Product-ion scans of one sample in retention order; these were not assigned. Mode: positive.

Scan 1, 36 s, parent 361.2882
strong (>30%): 119.087 95.089 93.070 91.057 81.072 79.055 69.072 67.055
medium (5-30%): 121.103 105.074

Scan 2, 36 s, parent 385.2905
strong (>30%): 131.089 119.090 107.087 105.072 95.088 93.073 91.057 81.072 79.056 67.056

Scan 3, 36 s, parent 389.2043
strong (>30%): 106.077 105.072 93.072
medium (5-30%): 119.090 107.089 95.089 91.057 81.072 79.055 67.055

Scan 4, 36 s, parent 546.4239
strong (>30%): 529.393 403.247 291.243 177.118 133.090 121.067 105.072 89.062
medium (5-30%): 247.215 165.097

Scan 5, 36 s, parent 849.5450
strong (>30%): 849.544 385.294
medium (5-30%): 529.383 521.292 403.247 311.252 89.062
weak (<5%): 293.237 291.241 133.087

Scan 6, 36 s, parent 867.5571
strong (>30%): 385.288
medium (5-30%): 867.559

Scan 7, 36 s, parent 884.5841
strong (>30%): 385.291

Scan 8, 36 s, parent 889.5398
strong (>30%): 889.545 505.251 385.291
weak (<5%): 390.322 389.321 386.293

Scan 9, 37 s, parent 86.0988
strong (>30%): 75.052 57.060 56.052 53.992 49.031 45.008 44.050 43.056 42.033 41.042

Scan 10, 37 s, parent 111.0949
strong (>30%): 67.056 55.031 41.039
medium (5-30%): 111.093 94.064 83.062 82.057 81.049 77.038 66.035

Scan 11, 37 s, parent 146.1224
strong (>30%): 86.098 69.071 44.050 43.055 41.039
weak (<5%): 57.056

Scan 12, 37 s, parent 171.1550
strong (>30%): 72.047 55.055 46.066
medium (5-30%): 89.072 83.086
weak (<5%): 86.100 69.073

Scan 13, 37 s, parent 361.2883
strong (>30%): 133.106 119.091 105.072 95.088 93.072 91.056 81.072 79.056 69.071 67.055

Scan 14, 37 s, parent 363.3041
strong (>30%): 363.307 147.120 121.106 109.102 107.087 95.086 93.070 81.070 69.073 67.055

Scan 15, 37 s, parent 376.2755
strong (>30%): 376.273
medium (5-30%): 302.194 293.191
weak (<5%): 358.265 292.210 275.178 219.120 218.137 209.136 57.070

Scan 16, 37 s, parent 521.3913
strong (>30%): 376.276
medium (5-30%): 146.123 86.099
weak (<5%): 302.199

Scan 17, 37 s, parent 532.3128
strong (>30%): 376.273 146.122 105.071 86.100
medium (5-30%): 515.381 403.249 277.224 133.087 121.069 89.062

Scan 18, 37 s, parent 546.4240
strong (>30%): 529.392 403.249 291.243 177.122 165.095 133.088 89.063 71.087
medium (5-30%): 209.124 85.103

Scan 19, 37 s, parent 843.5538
strong (>30%): 843.556
medium (5-30%): 529.383 505.248 459.266 385.290 361.288 291.243
weak (<5%): 403.246 247.208 133.095

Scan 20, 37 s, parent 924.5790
strong (>30%): 924.580 843.556
medium (5-30%): 540.313 505.254 459.275 442.316 385.288 361.288
weak (<5%): 906.600 538.286

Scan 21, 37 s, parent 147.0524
strong (>30%): 130.071 91.057 87.028 85.013 84.048 72.006 64.931 61.013 58.998
medium (5-30%): 41.040

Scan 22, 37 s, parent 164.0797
strong (>30%): 61.011 56.051
medium (5-30%): 104.056 88.041 87.027 84.047

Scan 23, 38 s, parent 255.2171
strong (>30%): 109.104 95.088 83.086 81.072 67.056
medium (5-30%): 123.119 97.106 69.071 61.012 55.056

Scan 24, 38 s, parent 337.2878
strong (>30%): 95.088 83.087 81.072 69.073 67.055
medium (5-30%): 121.103 109.102 93.073 57.035 55.056

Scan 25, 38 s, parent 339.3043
strong (>30%): 97.103 95.088 83.087 81.072 69.071 67.055 55.055
medium (5-30%): 135.121 109.105 57.034

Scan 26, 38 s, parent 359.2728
strong (>30%): 339.306 119.087 107.086 95.086 93.073 83.088 81.072 79.055 69.071 67.054

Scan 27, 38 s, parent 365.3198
strong (>30%): 109.104 97.103 95.090 93.072 83.087 81.070 69.071 67.056
medium (5-30%): 79.055 55.056

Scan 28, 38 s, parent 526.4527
strong (>30%): 327.213 133.092 89.063
medium (5-30%): 509.423 221.142 177.112 95.089 71.088 57.071 45.036

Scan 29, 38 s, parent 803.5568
strong (>30%): 803.555 385.290 339.301
medium (5-30%): 785.539 475.297 311.256 293.237

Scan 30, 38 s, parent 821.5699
strong (>30%): 385.288 339.301
medium (5-30%): 821.566
weak (<5%): 649.546 311.249

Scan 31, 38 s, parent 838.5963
strong (>30%): 385.290 339.303

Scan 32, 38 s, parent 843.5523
strong (>30%): 843.548
medium (5-30%): 505.254 459.272 385.288 339.306
weak (<5%): 825.551 649.553 361.288 359.276 337.298

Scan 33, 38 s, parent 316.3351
strong (>30%): 316.337 106.090 88.079
medium (5-30%): 85.104 71.088 70.067 57.071
weak (<5%): 43.056

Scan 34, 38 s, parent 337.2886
strong (>30%): 316.337 95.090 83.088 81.072 69.070 67.055
medium (5-30%): 109.103 79.057 57.036 55.055

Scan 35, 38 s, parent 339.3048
strong (>30%): 97.104 95.088 83.087 81.073 69.073 67.056 57.035 55.055
medium (5-30%): 121.106 109.105

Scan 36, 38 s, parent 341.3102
strong (>30%): 339.298 121.104 95.086 83.087 69.073 67.055 57.034 55.056
medium (5-30%): 135.123 81.070

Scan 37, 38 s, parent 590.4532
strong (>30%): 590.452 573.426 291.243 177.118 133.090 89.063
medium (5-30%): 447.280 335.267 165.099 71.087

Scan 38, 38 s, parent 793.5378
strong (>30%): 385.290 311.266
medium (5-30%): 793.527 621.516 590.452 573.426 291.240
weak (<5%): 447.277 293.237 177.122

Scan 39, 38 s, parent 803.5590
strong (>30%): 385.290 339.303
medium (5-30%): 803.558 793.515 785.530 311.266 293.239
weak (<5%): 475.300

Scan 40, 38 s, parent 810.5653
strong (>30%): 385.290 311.271
weak (<5%): 339.301

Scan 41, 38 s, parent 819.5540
strong (>30%): 819.549 385.287 337.285
medium (5-30%): 647.524 481.250 459.257 383.287 339.301 335.269 311.269

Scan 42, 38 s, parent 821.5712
strong (>30%): 385.287 339.303
medium (5-30%): 821.574
weak (<5%): 649.553 337.282

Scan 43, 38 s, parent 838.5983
strong (>30%): 385.290 339.303
weak (<5%): 821.562 337.285

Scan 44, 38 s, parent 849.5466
strong (>30%): 849.546 385.290
medium (5-30%): 831.533 339.303 311.246
weak (<5%): 521.291 293.239

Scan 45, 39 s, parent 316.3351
strong (>30%): 316.335 106.090
medium (5-30%): 88.078 85.103 71.088 70.067 57.070 43.055
weak (<5%): 288.300

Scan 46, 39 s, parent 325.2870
strong (>30%): 316.332 106.089
medium (5-30%): 97.103 95.089 88.080 83.088 81.072 69.073 67.054 57.071

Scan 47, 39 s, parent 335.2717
strong (>30%): 95.090 93.073 81.072 79.056 67.056
medium (5-30%): 121.104 107.087 91.054 69.070 57.034

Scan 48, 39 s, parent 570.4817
strong (>30%): 371.241 177.114 133.088 89.063
medium (5-30%): 570.482 327.207 283.188 221.142 85.100 45.034

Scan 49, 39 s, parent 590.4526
strong (>30%): 590.445 573.420 447.274 291.245 177.116 133.090 89.062
medium (5-30%): 335.267 247.215 71.087

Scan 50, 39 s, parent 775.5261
strong (>30%): 775.522 385.285 339.301 311.269
medium (5-30%): 757.519 590.455 573.430 447.274 291.240 133.090

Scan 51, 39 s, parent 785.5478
strong (>30%): 785.546
medium (5-30%): 775.530 385.287 339.293 311.264
weak (<5%): 475.306 447.221 386.292 293.234 285.256

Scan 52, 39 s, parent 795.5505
strong (>30%): 795.539 785.546 387.315 385.287 339.303 313.283 311.266
medium (5-30%): 457.244 359.271 312.281

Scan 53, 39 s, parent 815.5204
strong (>30%): 815.518
medium (5-30%): 795.547 505.251 431.222 387.295 385.304 340.303 339.298 313.275 311.271

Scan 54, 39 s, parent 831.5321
strong (>30%): 831.525
medium (5-30%): 815.510 385.287
weak (<5%): 521.239 505.257 447.206 367.339 339.298 293.237 95.088

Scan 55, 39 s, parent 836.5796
strong (>30%): 831.533 385.287 337.282
medium (5-30%): 354.294 339.311 335.267
weak (<5%): 831.659 819.565 818.591 387.301

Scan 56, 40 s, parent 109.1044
strong (>30%): 81.072 79.053 67.059 65.043 41.041
medium (5-30%): 77.045 68.052 55.053 53.036 42.035

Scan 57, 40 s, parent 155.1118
strong (>30%): 91.057 81.072 79.056 73.024 71.051 67.058 55.056 45.024 43.020 42.034

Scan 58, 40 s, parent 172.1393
strong (>30%): 67.055 55.056
medium (5-30%): 109.102 95.086 93.072 81.073 69.071 59.050 43.054 41.040

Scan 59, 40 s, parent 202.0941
strong (>30%): 160.080 145.060 143.075
medium (5-30%): 170.067 144.050 142.068 132.050 130.069 115.056 67.055

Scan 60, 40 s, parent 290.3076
strong (>30%): 288.300 106.090
medium (5-30%): 290.306 108.094 107.093 88.079 85.103 71.087 70.067 57.072

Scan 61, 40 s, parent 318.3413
strong (>30%): 318.338
medium (5-30%): 108.094 107.093 106.087 89.084 88.077 81.072 71.087 70.065 57.071

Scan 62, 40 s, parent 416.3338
strong (>30%): 416.335 398.317 318.338 94.065 91.054 58.030
medium (5-30%): 84.084 79.053 70.065 67.054

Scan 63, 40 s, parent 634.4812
strong (>30%): 617.452 291.245 177.116 133.090 89.062
medium (5-30%): 491.304 335.267 221.142 165.094 71.087

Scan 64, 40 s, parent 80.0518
strong (>30%): 80.052 53.041
weak (<5%): 78.036 51.024

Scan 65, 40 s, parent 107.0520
strong (>30%): 77.041
medium (5-30%): 107.052 80.051 79.062 63.025 55.018 53.043 51.022
weak (<5%): 62.019 50.015

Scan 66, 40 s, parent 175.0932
strong (>30%): 132.050 130.069
medium (5-30%): 158.068 157.082 147.064 128.053 104.052 77.040 44.050
weak (<5%): 93.072

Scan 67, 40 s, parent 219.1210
strong (>30%): 160.080
medium (5-30%): 170.067 159.098 145.058 144.050 143.076 142.069 132.083 130.069 117.059

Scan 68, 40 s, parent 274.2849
strong (>30%): 274.281 106.090 88.077 57.070
medium (5-30%): 160.078 132.087 85.103 71.087 70.067 43.055

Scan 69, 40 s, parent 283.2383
strong (>30%): 119.055
medium (5-30%): 114.964 109.109 106.089 91.058 83.087 81.073 69.070 67.055 57.033

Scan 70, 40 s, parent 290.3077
strong (>30%): 108.094 107.092 106.089 89.082 88.078 70.067 57.070
medium (5-30%): 71.088 58.074 43.056

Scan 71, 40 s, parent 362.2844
strong (>30%): 362.285 166.166 142.090 126.131 94.068 91.057 81.070 79.056 70.065 67.056

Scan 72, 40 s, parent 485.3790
strong (>30%): 485.378
medium (5-30%): 302.209 184.178 102.094
weak (<5%): 385.288 133.100 126.131 119.084 105.069 84.083

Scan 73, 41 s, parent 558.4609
strong (>30%): 558.459
medium (5-30%): 256.270
weak (<5%): 556.757 485.387 302.216 97.105

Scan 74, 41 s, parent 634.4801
strong (>30%): 634.473 617.448 558.469 291.243 177.118 133.092 89.063
medium (5-30%): 491.304 335.277 45.035

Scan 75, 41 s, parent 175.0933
strong (>30%): 132.048 130.069
medium (5-30%): 158.063 157.083 147.064 104.051 103.058 77.043 44.050
weak (<5%): 118.071

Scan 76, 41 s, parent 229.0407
strong (>30%): 229.038
medium (5-30%): 201.046 183.032 173.046 96.093 95.090 79.058 68.061 67.058 55.057

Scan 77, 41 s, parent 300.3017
strong (>30%): 282.295 270.281 264.280 254.296 95.089 69.071 60.047
medium (5-30%): 55.053 45.034 44.052

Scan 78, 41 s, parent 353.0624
strong (>30%): 353.059
weak (<5%): 273.105 271.081 135.121 123.087 95.092 93.069 83.088 81.070 69.073

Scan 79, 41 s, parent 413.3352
strong (>30%): 353.065 149.079 95.090
medium (5-30%): 395.305 378.296 367.307 187.160 109.109 91.057 85.065

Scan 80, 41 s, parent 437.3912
strong (>30%): 403.339 402.352 385.329 384.345 377.272 367.315 93.073 83.087 79.056 67.054

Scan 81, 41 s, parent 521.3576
strong (>30%): 485.375
weak (<5%): 385.326 377.283 281.059 128.110 102.096

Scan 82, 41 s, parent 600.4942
strong (>30%): 600.493 583.472 485.381 415.275 221.144 177.116 169.203 133.093 89.063 85.104

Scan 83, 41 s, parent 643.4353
strong (>30%): 616.422
medium (5-30%): 352.167
weak (<5%): 600.493 545.467 334.161

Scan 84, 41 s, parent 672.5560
strong (>30%): 672.551 658.524 655.523 645.451 459.299 133.090 89.058
medium (5-30%): 265.183 221.153 177.118

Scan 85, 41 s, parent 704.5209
strong (>30%): 704.514 672.555
medium (5-30%): 686.524 655.502 645.455 547.490 360.268 175.096 170.100 138.994

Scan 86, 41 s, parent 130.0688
strong (>30%): 130.069 103.058 77.042
medium (5-30%): 128.053
weak (<5%): 105.049 102.045 55.020 53.041 51.024 41.041

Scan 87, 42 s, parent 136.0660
strong (>30%): 136.065 119.039
medium (5-30%): 109.054 94.042 92.028 67.030 65.016

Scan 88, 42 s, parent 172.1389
strong (>30%): 67.056
medium (5-30%): 119.038 109.105 95.085 83.087 81.072 57.036 55.056 43.056 41.038

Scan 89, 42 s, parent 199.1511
strong (>30%): 109.105 67.056
medium (5-30%): 83.088 81.073 55.056
weak (<5%): 155.110 119.088 95.089 91.056 59.050

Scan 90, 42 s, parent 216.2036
strong (>30%): 107.087 97.103 95.088 83.087 81.072 69.073 67.055 57.071 55.055 43.055

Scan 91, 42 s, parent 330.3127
strong (>30%): 74.062
medium (5-30%): 282.287 121.104 95.089 83.086 72.082 69.073 67.058 57.072 55.056

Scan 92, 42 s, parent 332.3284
strong (>30%): 332.327 270.290 88.078
medium (5-30%): 314.318 150.120 71.087 70.067 57.073
weak (<5%): 132.106 85.107

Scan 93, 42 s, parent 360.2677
strong (>30%): 360.268 332.329 270.293 120.083 107.089 94.068 91.057 84.084 81.070 79.056

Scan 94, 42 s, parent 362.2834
strong (>30%): 362.287 166.166 142.091 124.084 107.087 105.069 96.084 94.067 93.072 81.070

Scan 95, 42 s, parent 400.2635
strong (>30%): 400.266 318.250 110.064 105.075 91.060
medium (5-30%): 133.103 131.097 119.085 95.088 93.073

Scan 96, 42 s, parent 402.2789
strong (>30%): 384.265 356.272 133.105 119.090 105.071 95.088 93.074 91.054 81.073 79.057

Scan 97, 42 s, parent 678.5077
strong (>30%): 678.513 661.485 133.090
medium (5-30%): 535.329 335.267 291.245 221.144 177.120 89.063 71.088

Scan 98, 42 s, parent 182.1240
strong (>30%): 81.073 55.056
medium (5-30%): 119.055 95.092 91.055 79.056 67.055 65.038 56.052 41.040

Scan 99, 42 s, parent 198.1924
strong (>30%): 182.087 110.051 86.062 83.089 81.072 67.055 59.058 57.069 55.059 43.060

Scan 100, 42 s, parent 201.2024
strong (>30%): 86.100
medium (5-30%): 88.118 71.089 69.070 44.051
weak (<5%): 85.042 82.064 55.056 43.054 41.041

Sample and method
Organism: Homo sapiens
MS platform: ABI Sciex 6600 TripleTOF
Study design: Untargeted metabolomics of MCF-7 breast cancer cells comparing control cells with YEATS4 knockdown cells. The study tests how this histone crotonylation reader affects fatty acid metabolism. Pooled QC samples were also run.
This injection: strain: MCF-7; genotype: YEATS7 knockdown; material: breast cancer cells; chromatography: Reversed phase; ACQUITY UPLC BEH Amide (100 x 2.1mm,1.7um)
Project: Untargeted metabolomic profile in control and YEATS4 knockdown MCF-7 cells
